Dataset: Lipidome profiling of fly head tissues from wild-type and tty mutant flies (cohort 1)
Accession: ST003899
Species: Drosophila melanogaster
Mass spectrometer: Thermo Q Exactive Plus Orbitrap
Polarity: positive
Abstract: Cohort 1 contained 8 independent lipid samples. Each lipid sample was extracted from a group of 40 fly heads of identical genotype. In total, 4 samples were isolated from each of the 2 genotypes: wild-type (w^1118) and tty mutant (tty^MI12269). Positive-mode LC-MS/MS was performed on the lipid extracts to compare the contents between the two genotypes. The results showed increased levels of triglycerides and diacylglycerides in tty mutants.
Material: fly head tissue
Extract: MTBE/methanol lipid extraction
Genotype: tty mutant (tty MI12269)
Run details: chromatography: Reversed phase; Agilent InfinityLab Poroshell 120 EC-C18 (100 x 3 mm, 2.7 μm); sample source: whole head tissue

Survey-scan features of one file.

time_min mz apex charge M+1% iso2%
15.51 756.617 6.9e4 - - -
15.52 835.722 2.3e5 - - -
15.52 810.717 1.8e5 - - -
15.52 876.764 1.6e5 - - -
15.52 548.467 1.5e5 - - -
15.52 798.680 1.4e5 - - -
15.52 464.292 1.4e5 - - -
15.52 534.886 1.4e5 - - -
15.52 1163.726 1.3e5 - - -
15.52 759.590 1.1e5 - - -
15.52 738.017 1.1e5 - - -
15.52 495.411 1.0e5 - - -
15.52 813.764 9.0e4 - - -
15.52 590.949 8.4e4 - - -
15.52 739.295 8.3e4 - - -
15.52 521.428 7.7e4 - - -
15.52 326.253 6.8e4 - - -
15.52 482.405 6.3e4 - - -
15.52 310.230 5.5e4 - - -
15.54 464.349 1.7e5 - - -
15.54 760.588 8.7e4 - - -
15.54 516.427 8.0e4 - - -
15.54 384.295 6.8e4 - - -
15.55 804.697 4.2e5 - - -
15.55 972.771 7.9e4 - - -
15.55 531.889 7.6e4 - - -
15.56 523.463 7.9e4 - - -
15.57 818.722 5.6e5 - - -
15.57 828.649 3.9e5 - - -
15.57 796.666 1.7e5 - - -
15.57 731.616 1.6e5 1 70 -
15.57 608.670 1.5e5 1 53 -
15.57 853.847 1.3e5 - - -
15.57 368.264 1.3e5 - - -
15.57 831.799 1.2e5 - - -
15.57 416.243 8.2e4 - - -
15.58 1162.722 1.8e5 - - -
15.58 307.248 1.6e5 - - -
15.58 730.674 1.2e5 - - -
15.58 830.796 1.2e5 - - -
15.58 313.273 9.9e4 - - -
15.58 594.655 9.6e4 - - -
15.59 747.649 1.0e5 - - -
15.59 450.277 7.3e4 - - -
15.59 611.184 5.5e4 - - -
15.61 807.691 2.3e5 - - -
15.61 431.262 1.1e5 - - -
15.61 326.254 7.2e4 - - -
15.62 894.740 2.4e5 1 63 -
15.62 735.634 1.3e5 - - -
15.62 896.749 4.9e5 1 53 -
15.62 507.441 3.1e5 - - -
15.62 840.708 2.8e5 1 58 -
15.62 444.274 2.7e5 - - -
15.62 434.311 2.4e5 - - -
15.62 566.912 2.4e5 - - -
15.62 829.653 2.3e5 1 30 -
15.62 840.687 2.1e5 - - -
15.62 817.611 1.9e5 - - -
15.62 432.885 1.4e5 - - -
15.62 764.002 9.9e4 - - -
15.62 564.989 9.7e4 - - -
15.63 828.707 5.0e5 1 75 -
15.63 519.441 4.9e5 1 38 -
15.63 515.424 4.4e5 1 31 -
15.63 481.425 4.4e5 1 39 -
15.63 852.766 3.9e5 1 56 -
15.63 492.405 3.8e5 - - -
15.63 757.633 3.4e5 1 66 -
15.63 506.421 3.1e5 - - -
15.63 501.408 2.9e5 - - -
15.63 916.796 2.4e5 - - -
15.63 794.685 2.4e5 - - -
15.63 878.780 2.3e5 1 59 -
15.63 621.974 2.0e5 - - -
15.63 591.947 2.0e5 - - -
15.63 377.320 2.0e5 - - -
15.63 650.005 1.8e5 - - -
15.63 486.355 1.7e5 - - -
15.63 818.613 1.7e5 - - -
15.63 545.456 1.5e5 - - -
15.63 479.392 1.3e5 - - -
15.63 589.948 1.2e5 - - -
15.63 595.941 1.2e5 - - -
15.63 822.682 1.2e5 - - -
15.63 732.553 1.1e5 - - -
15.63 904.796 1.0e5 - - -
15.63 329.247 1.0e5 - - -
15.63 886.749 9.0e4 - - -
15.63 574.491 8.5e4 - - -
15.63 646.010 7.2e4 - - -
15.64 769.711 4.0e5 - - -
15.64 459.424 8.8e4 - - -
15.66 420.319 1.2e5 - - -
15.67 430.259 3.8e5 - - -
15.67 472.436 3.7e5 1 31 -
15.67 520.436 3.2e5 - - -
15.67 827.779 2.9e5 - - -
15.67 821.663 2.8e5 1 42 -
15.67 309.227 2.6e5 - - -
15.67 535.884 2.3e5 - - -
15.67 364.233 2.2e5 - - -
15.67 832.701 1.9e5 - - -
15.67 782.759 1.7e5 - - -
15.67 538.881 1.6e5 - - -
15.67 445.278 1.5e5 - - -
15.67 561.917 1.5e5 - - -
15.67 318.191 1.0e5 - - -
15.67 672.628 8.2e4 - - -
15.68 783.646 2.4e5 1 60 -
15.68 920.755 1.2e5 - - -
15.68 533.457 1.1e5 - - -
15.68 495.406 9.8e4 - - -
15.68 400.254 9.1e4 - - -
15.68 871.741 1.3e5 - - -
15.68 363.228 8.6e4 - - -
15.68 479.409 7.5e4 - - -
15.71 807.717 4.4e5 - - -
15.71 926.816 1.5e5 1 69 -
15.72 744.688 4.1e5 - - -
15.72 866.779 3.7e5 1 46 -
15.72 820.702 3.1e5 - - -
15.72 749.665 2.1e5 - - -
15.72 870.740 1.9e5 - - -
15.72 795.690 1.8e5 - - -
15.72 879.785 1.7e5 - - -
15.72 918.810 8.5e4 - - -
15.73 865.796 2.3e5 - - -
15.73 912.802 1.4e5 1 60 -
15.73 329.005 9.9e4 - - -
15.73 536.166 9.5e4 - - -
15.74 523.463 1.8e5 - - -
15.74 766.018 1.5e5 1 61 -
15.74 832.241 1.3e5 - - -
15.74 808.720 1.1e5 - - -
15.74 767.359 9.8e4 - - -
15.74 622.975 9.6e4 - - -
15.74 685.204 6.2e4 - - -
15.77 549.451 8.6e4 - - -
15.78 893.800 2.7e5 - - -
15.79 629.177 5.4e4 - - -
15.80 847.757 4.1e5 - - -
15.80 521.440 9.5e4 - - -
15.80 459.423 7.8e4 - - -
15.80 380.279 7.0e4 - - -
15.81 869.741 4.3e5 - - -
15.81 892.797 4.1e5 - - -
15.81 880.794 2.7e5 - - -
15.81 791.998 1.6e5 - - -
15.81 534.885 1.0e5 - - -
15.81 797.723 1.3e5 - - -
15.81 430.888 1.1e5 - - -
15.81 306.263 9.2e4 - - -
15.82 775.681 1.6e5 - - -
15.82 758.223 6.4e4 - - -
15.83 784.693 1.2e5 - - -
15.85 650.717 8.1e4 - - -
15.86 533.884 4.1e5 - - -
15.86 796.701 3.9e5 1 73 -
15.86 832.702 3.1e5 - - -
15.86 866.779 2.9e5 - - -
15.86 509.456 2.1e5 - - -
15.86 531.889 1.6e5 - - -
15.86 445.277 8.1e4 - - -
15.87 900.800 4.8e5 - - -
15.87 849.693 4.0e5 - - -
15.87 548.475 3.8e5 - - -
15.87 550.491 3.6e5 - - -
15.87 535.472 3.4e5 1 39 -
15.87 922.770 1.9e5 1 60 -
15.87 595.941 1.8e5 - - -
15.87 432.885 1.7e5 - - -
15.87 377.320 1.5e5 - - -
15.87 810.792 1.3e5 - - -
15.87 367.336 1.2e5 - - -
15.87 817.980 1.2e5 - - -
15.87 576.507 1.1e5 - - -
15.87 813.637 1.1e5 - - -
15.87 891.784 1.0e5 - - -
15.87 548.467 1.0e5 - - -
15.87 685.616 9.9e4 - - -
15.87 502.411 9.6e4 - - -
15.87 722.629 9.6e4 - - -
15.87 611.184 9.5e4 - - -
15.87 327.008 9.0e4 - - -
15.87 473.439 8.6e4 - - -
15.87 537.915 8.0e4 - - -
15.87 332.149 7.2e4 - - -
15.87 822.717 4.9e5 - - -
15.87 783.691 4.3e5 - - -
15.87 824.699 4.2e5 1 84 -
15.87 515.424 3.5e5 1 28 -
15.87 573.488 3.4e5 1 35 -
15.87 861.736 3.3e5 - - -
15.87 529.440 3.1e5 1 27 -
15.87 918.811 3.1e5 1 56 -
15.87 785.663 3.1e5 1 72 -
15.87 848.732 2.2e5 1 53 -
15.87 801.696 2.1e5 1 76 -
15.87 822.681 2.1e5 - - -
15.87 710.593 2.0e5 - - -
15.87 764.574 2.0e5 - - -
15.87 736.609 1.8e5 - - -
15.87 481.425 1.7e5 - - -
15.87 867.711 1.5e5 - - -
15.87 874.749 1.4e5 - - -
15.87 848.697 1.3e5 - - -
15.87 759.574 1.2e5 - - -
15.87 501.374 1.1e5 - - -
15.87 684.577 8.3e4 - - -
15.87 729.561 7.8e4 - - -
15.88 860.734 3.1e5 - - -
15.88 740.522 9.7e4 - - -
15.89 851.717 2.6e5 - - -
15.89 501.408 2.0e5 - - -
15.89 486.355 1.7e5 - - -
15.89 850.694 1.4e5 - - -
15.89 493.408 1.3e5 - - -
15.89 549.478 8.1e4 - - -
15.90 561.488 8.9e4 - - -
15.92 329.005 7.2e4 - - -
15.93 811.680 2.5e5 1 81 -
15.93 379.336 2.4e5 - - -
15.93 855.810 2.4e5 - - -
15.93 772.720 1.7e5 - - -
15.93 827.714 1.2e5 - - -
15.93 315.122 1.1e5 - - -
15.93 380.339 1.1e5 - - -
15.93 447.347 1.0e5 - - -
15.93 459.423 9.4e4 - - -
15.93 400.254 8.7e4 - - -
15.93 521.440 8.3e4 - - -
15.93 881.798 8.2e4 - - -
15.93 420.319 7.4e4 - - -
15.93 956.855 6.3e4 - - -
15.93 381.351 6.0e4 - - -
15.95 826.713 1.2e5 - - -
15.95 894.810 1.2e5 - - -
15.95 370.201 5.5e4 - - -
15.96 867.810 5.6e5 - - -
15.96 940.833 2.6e5 - - -
15.96 954.849 2.4e5 1 76 -
15.96 773.664 2.0e5 - - -
15.96 774.667 1.9e5 - - -
15.96 825.735 1.1e5 - - -
15.96 837.693 7.9e4 - - -
15.98 863.690 1.0e5 - - -
16.01 561.916 7.9e4 - - -
16.03 925.787 2.0e5 - - -
16.03 795.438 1.1e5 - - -
16.03 650.006 1.1e5 - - -
16.03 819.999 9.6e4 - - -
16.03 343.262 8.2e4 - - -
16.03 318.191 7.8e4 - - -
16.03 327.008 6.0e4 - - -
16.03 460.363 6.0e4 - - -
16.04 523.472 5.6e5 1 38 -
16.04 343.154 2.2e5 - - -
16.04 821.488 1.3e5 - - -
16.04 431.262 1.1e5 - - -
16.04 921.830 1.1e5 - - -
16.04 354.285 7.3e4 - - -
16.05 308.279 1.5e5 - - -
16.05 729.561 7.8e4 - - -
16.05 759.220 6.6e4 - - -
16.06 896.770 4.9e5 1 52 -
16.06 515.424 3.5e5 - - -
16.06 924.784 3.4e5 - - -
16.06 529.439 3.4e5 - - -
16.06 908.843 3.0e5 - - -
16.06 777.696 2.7e5 - - -
16.06 501.408 2.3e5 - - -
16.06 516.427 2.2e5 - - -
16.06 487.393 1.3e5 - - -
16.06 841.668 1.0e5 - - -
16.06 765.577 1.0e5 - - -
16.06 382.316 1.0e5 - - -
16.06 625.968 9.2e4 - - -
16.06 543.455 7.9e4 - - -
16.06 366.263 7.1e4 - - -
16.08 852.729 3.4e5 1 75 -
16.08 868.822 1.1e5 - - -
16.09 876.764 2.0e5 - - -
16.09 825.755 1.4e5 - - -
16.09 950.799 1.2e5 - - -
16.09 400.253 6.2e4 - - -
16.10 311.258 8.1e4 - - -
16.12 486.355 1.0e5 - - -
16.14 829.728 1.1e5 - - -
16.15 852.710 3.9e5 - - -
16.15 803.712 1.7e5 - - -
16.15 564.988 8.7e4 - - -
16.15 306.263 7.3e4 - - -
16.16 810.719 4.4e5 - - -
16.16 879.749 3.7e5 - - -
16.16 824.732 3.3e5 1 49 -
16.16 888.765 2.9e5 1 75 -
16.16 852.730 2.5e5 - - -
16.16 573.488 1.8e5 - - -
16.16 555.890 1.8e5 - - -
16.16 738.624 1.7e5 - - -
16.16 893.799 1.5e5 - - -
16.16 339.345 8.3e4 - - -
16.16 531.889 8.2e4 - - -
16.16 838.714 6.9e4 - - -
16.17 778.692 4.4e5 - - -
16.17 367.336 3.6e5 1 34 -
16.17 901.802 2.4e5 - - -
16.17 805.712 1.8e5 - - -
16.17 304.248 1.6e5 - - -
16.17 776.676 1.4e5 - - -
16.17 473.439 1.3e5 - - -
16.17 315.122 9.0e4 - - -
16.17 847.537 8.8e4 - - -
16.17 692.763 7.6e4 - - -
16.17 382.316 7.5e4 - - -
16.17 584.524 6.4e4 - - -
16.18 713.648 2.3e5 - - -
16.18 920.826 1.7e5 - - -
16.18 853.714 1.1e5 - - -
16.18 403.232 5.6e4 - - -
16.19 878.744 2.4e5 - - -
16.19 534.452 8.3e4 - - -
16.19 537.915 8.1e4 - - -
16.19 850.748 3.2e5 - - -
16.19 851.752 3.1e5 - - -
16.19 813.693 2.8e5 - - -
16.19 529.439 2.1e5 - - -
16.19 877.767 1.6e5 - - -
16.19 450.333 1.6e5 - - -
16.19 764.574 1.4e5 - - -
16.19 855.743 1.4e5 - - -
16.19 464.292 1.3e5 - - -
16.19 516.427 1.2e5 - - -
16.19 739.626 1.0e5 - - -
16.19 564.506 9.1e4 - - -
16.19 711.632 6.4e4 - - -
16.22 838.767 1.8e5 - - -
16.23 791.695 4.8e5 - - -
16.23 804.708 3.8e5 - - -
16.23 500.371 3.7e5 - - -
16.23 816.707 3.6e5 1 57 -
16.23 779.694 2.9e5 - - -
16.23 877.725 2.9e5 1 36 -
16.23 928.833 2.9e5 - - -
16.23 458.420 2.7e5 - - -
16.23 839.708 2.5e5 - - -
16.23 742.682 2.3e5 - - -
16.23 884.770 2.3e5 1 87 -
16.23 830.722 1.6e5 - - -
16.23 814.696 1.6e5 - - -
16.23 601.519 1.5e5 - - -
16.23 842.723 1.3e5 - - -
16.23 432.885 1.3e5 - - -
16.23 650.005 1.1e5 - - -
16.23 719.542 8.3e4 - - -
16.24 736.644 1.7e5 - - -
16.24 801.695 1.2e5 1 66 -
16.24 561.488 1.1e5 - - -
16.24 968.862 1.1e5 - - -
16.24 684.614 1.0e5 - - -
16.24 445.277 9.2e4 - - -
16.24 719.691 7.6e4 - - -
16.25 730.574 2.5e5 - - -
16.25 899.876 2.4e5 - - -
16.25 577.481 1.3e5 - - -
16.25 716.522 1.3e5 - - -
16.25 431.262 1.2e5 - - -
16.25 724.644 1.1e5 - - -
16.25 728.559 1.1e5 - - -
16.25 758.221 9.5e4 - - -
16.25 372.319 9.4e4 - - -
16.25 865.726 9.4e4 - - -
16.25 823.499 8.9e4 - - -
16.25 747.723 7.5e4 - - -
16.25 309.227 2.9e5 - - -
16.25 551.503 2.3e5 - - -
16.25 684.202 1.7e5 - - -
16.25 589.947 1.3e5 - - -
16.25 915.898 1.1e5 - - -
16.25 459.423 1.1e5 - - -
16.25 460.363 1.0e5 - - -
16.25 593.529 9.4e4 - - -
16.25 800.751 8.9e4 - - -
16.26 464.349 1.3e5 - - -
16.26 400.254 6.0e4 - - -
16.27 447.347 1.0e5 - - -
16.27 318.191 8.2e4 - - -
16.27 403.231 5.5e4 - - -
16.28 523.472 5.1e5 1 44 -
16.28 913.891 4.1e5 1 68 -
16.28 799.749 3.2e5 - - -
16.28 828.792 3.0e5 - - -
16.28 900.879 2.9e5 - - -
16.28 910.860 1.5e5 - - -
16.28 822.002 1.5e5 - - -
16.28 853.766 1.0e5 - - -
16.28 521.439 1.0e5 - - -
16.28 382.354 1.0e5 - - -
16.28 388.342 7.8e4 - - -
